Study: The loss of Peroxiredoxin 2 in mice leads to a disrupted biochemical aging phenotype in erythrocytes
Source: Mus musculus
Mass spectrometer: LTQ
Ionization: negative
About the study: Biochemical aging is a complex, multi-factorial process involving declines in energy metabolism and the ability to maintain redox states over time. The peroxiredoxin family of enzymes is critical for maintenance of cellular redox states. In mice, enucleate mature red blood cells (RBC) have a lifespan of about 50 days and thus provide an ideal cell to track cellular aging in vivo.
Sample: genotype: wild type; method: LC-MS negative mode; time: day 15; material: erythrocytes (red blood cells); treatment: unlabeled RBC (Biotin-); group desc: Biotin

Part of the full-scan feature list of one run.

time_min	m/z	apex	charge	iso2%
3.38	501.8	1.6e3	-	-
3.38	428.9	1.4e3	-	-
3.38	325.4	1.8e3	-	-
3.38	344.7	1.7e3	-	-
3.38	480.8	1.4e3	-	-
3.39	418.5	2.2e3	-	-
3.39	440.6	1.8e3	-	-
3.39	265.2	1.6e3	-	-
3.39	460.2	1.4e3	-	-
3.40	313.2	6.6e3	1	-
3.40	779.6	2.1e3	-	-
3.40	417.6	1.3e3	-	-
3.41	399.1	1.7e3	-	-
3.41	308.3	1.4e3	-	-
3.41	266.8	2.5e3	-	-
3.41	302.9	2.3e3	-	-
3.41	416.9	1.7e3	-	-
3.41	426.9	1.7e3	-	-
3.42	432.2	1.0e4	1	-
3.42	224.1	2.6e3	-	-
3.42	442.9	1.9e3	1	-
3.42	470.1	1.9e3	-	-
3.42	329.6	1.8e3	-	-
3.42	300.4	1.4e3	-	-
3.42	445.4	1.3e3	-	-
3.43	446.2	1.4e3	-	-
3.43	398.7	1.4e3	-	-
3.44	440.3	2.2e3	-	-
3.44	258.3	1.4e3	-	-
3.44	312.5	3.1e3	-	-
3.44	240.2	2.8e3	-	-
3.44	156.3	2.6e3	-	-
3.44	450.9	1.5e3	-	-
3.44	400.0	1.5e3	-	-
3.44	252.4	1.4e3	-	-
3.45	154.2	3.2e3	-	-
3.45	374.5	1.6e3	-	-
3.46	456.1	2.3e3	-	-
3.46	353.2	1.6e3	-	-
3.46	367.7	1.4e3	-	-
3.46	308.9	1.4e3	-	-
3.46	494.3	1.4e3	-	-
3.46	339.4	1.4e3	-	-
3.46	412.7	1.3e3	-	-
3.47	823.4	2.4e3	1	-
3.47	387.2	1.5e3	-	-
3.47	541.2	1.4e3	-	-
3.47	136.2	1.0e4	-	-
3.47	350.2	2.7e3	-	-
3.47	327.2	1.9e3	-	-
3.47	456.9	1.5e3	-	-
3.48	505.9	1.9e3	1	-
3.48	357.0	1.8e3	-	-
3.49	418.0	2.0e3	-	-
3.49	192.2	1.9e3	-	-
3.49	315.3	1.8e3	-	-
3.49	287.0	1.8e3	-	-
3.49	330.9	1.7e3	-	-
3.50	417.4	1.8e3	-	-
3.50	252.0	1.4e3	-	-
3.50	723.2	1.6e3	-	-
3.50	492.0	1.5e3	-	-
3.50	441.8	1.5e3	-	-
3.50	424.5	1.5e3	-	-
3.50	502.3	1.4e3	-	-
3.51	264.3	2.1e3	-	-
3.51	204.3	1.9e3	-	-
3.51	462.5	1.9e3	-	-
3.51	432.7	1.5e3	-	-
3.51	436.9	1.4e3	-	-
3.51	502.6	1.4e3	-	-
3.52	313.3	3.3e3	-	-
3.52	344.2	1.4e3	-	-
3.53	456.4	1.8e3	-	-
3.53	414.7	1.6e3	-	-
3.53	492.5	1.4e3	-	-
3.54	442.2	2.1e3	-	-
3.54	423.5	1.3e3	-	-
3.54	441.3	3.1e3	-	-
3.54	415.3	1.9e3	-	-
3.54	250.2	1.8e3	-	-
3.55	202.2	4.9e3	-	-
3.55	953.3	2.7e3	1	18
3.55	476.3	2.5e3	-	-
3.55	365.2	1.7e3	-	-
3.56	374.9	1.4e3	-	-
3.57	477.4	1.5e3	-	-
3.57	316.6	2.9e3	-	-
3.57	434.4	1.7e3	-	-
3.59	327.5	1.7e3	-	-
3.59	472.7	1.5e3	-	-
3.59	444.0	1.4e3	-	-
3.59	574.5	1.3e3	-	-
3.60	469.1	7.7e3	1	-
3.60	328.8	3.2e3	-	-
3.60	911.7	1.9e3	-	-
3.60	539.8	1.4e3	-	-
3.60	456.2	2.2e3	-	-
3.60	304.2	1.8e3	-	-
3.60	440.0	1.7e3	-	-
3.60	480.1	1.6e3	-	-
3.60	274.2	1.5e3	-	-
3.61	242.1	5.4e3	-	-
3.61	340.2	1.5e3	-	-
3.62	303.4	3.3e3	-	-
3.62	513.3	2.0e3	-	-
3.62	357.7	1.9e3	-	-
3.62	519.6	1.5e3	-	-
3.62	478.1	1.5e3	-	-
3.62	359.1	1.4e3	-	-
3.62	373.7	1.4e3	-	-
3.62	252.2	1.4e3	-	-
3.63	221.1	5.0e3	-	-
3.63	326.7	3.0e3	-	-
3.63	216.4	1.8e3	-	-
3.63	487.5	1.5e3	-	-
3.63	224.1	3.2e3	-	-
3.63	512.8	2.4e3	-	-
3.63	156.2	1.7e3	-	-
3.63	480.6	1.6e3	-	-
3.63	482.5	1.5e3	-	-
3.63	314.7	1.4e3	-	-
3.63	362.8	1.4e3	-	-
3.63	457.5	1.4e3	-	-
3.64	144.3	1.0e4	-	-
3.64	272.5	2.7e3	-	-
3.64	237.1	1.8e3	-	-
3.64	251.5	1.5e3	-	-
3.65	327.2	1.5e3	-	-
3.65	341.2	1.3e3	-	-
3.66	325.2	5.8e3	-	-
3.66	496.1	1.7e3	-	-
3.66	516.2	1.6e3	-	-
3.66	236.2	1.5e3	-	-
3.66	507.0	1.4e3	-	-
3.66	555.9	1.4e3	1	-
3.66	416.3	1.4e3	-	-
3.67	338.4	2.0e3	-	-
3.67	208.1	2.0e3	-	-
3.67	348.4	1.4e3	-	-
3.68	332.0	1.3e3	-	-
3.69	326.5	2.7e3	-	-
3.69	503.8	2.1e3	-	-
3.69	246.8	1.8e3	-	-
3.69	343.1	1.9e3	-	-
3.69	442.9	1.6e3	-	-
3.69	586.0	1.5e3	-	-
3.70	207.1	2.8e3	-	-
3.70	732.4	1.5e3	-	-
3.71	350.6	2.5e3	-	-
3.71	412.7	1.8e3	-	-
3.71	386.3	1.5e3	-	-
3.71	340.7	1.3e3	-	-
3.72	418.5	2.9e3	-	-
3.72	370.5	1.9e3	-	-
3.72	408.3	1.6e3	-	-
3.72	315.5	1.4e3	-	-
3.72	417.2	2.1e3	-	-
3.72	374.9	1.7e3	-	-
3.72	338.7	1.5e3	-	-
3.72	366.4	1.4e3	-	-
3.73	350.2	3.0e3	-	-
3.73	462.1	1.8e3	-	-
3.73	399.0	1.7e3	-	-
3.73	468.1	1.4e3	-	-
3.73	411.8	1.3e3	-	-
3.74	440.0	2.5e3	-	-
3.74	328.0	1.6e3	-	-
3.74	429.0	1.6e3	-	-
3.74	500.6	1.4e3	-	-
3.75	446.8	3.9e3	-	-
3.75	286.5	2.3e3	-	-
3.75	272.9	2.1e3	-	-
3.75	266.4	2.1e3	-	-
3.75	364.3	3.3e3	-	-
3.75	392.6	1.8e3	-	-
3.75	339.9	1.7e3	-	-
3.75	475.0	1.6e3	-	-
3.75	404.7	1.5e3	-	-
3.75	388.5	1.4e3	-	-
3.76	417.4	2.1e3	-	-
3.76	337.0	1.7e3	-	-
3.76	407.8	1.5e3	-	-
3.76	234.2	1.5e3	-	-
3.76	432.7	1.4e3	-	-
3.77	434.3	2.8e3	-	-
3.77	390.1	1.6e3	1	-
3.77	249.2	1.4e3	-	-
3.78	372.7	3.8e3	-	-
3.78	484.7	1.9e3	-	-
3.78	365.5	1.7e3	-	-
3.78	544.4	1.5e3	-	-
3.78	301.1	8.4e3	-	-
3.78	258.5	1.8e3	-	-
3.78	524.4	1.6e3	-	-
3.78	424.5	1.4e3	-	-
3.79	500.3	2.5e3	-	-
3.79	522.3	2.4e3	-	-
3.79	272.3	1.8e3	-	-
3.79	418.0	1.4e3	-	-
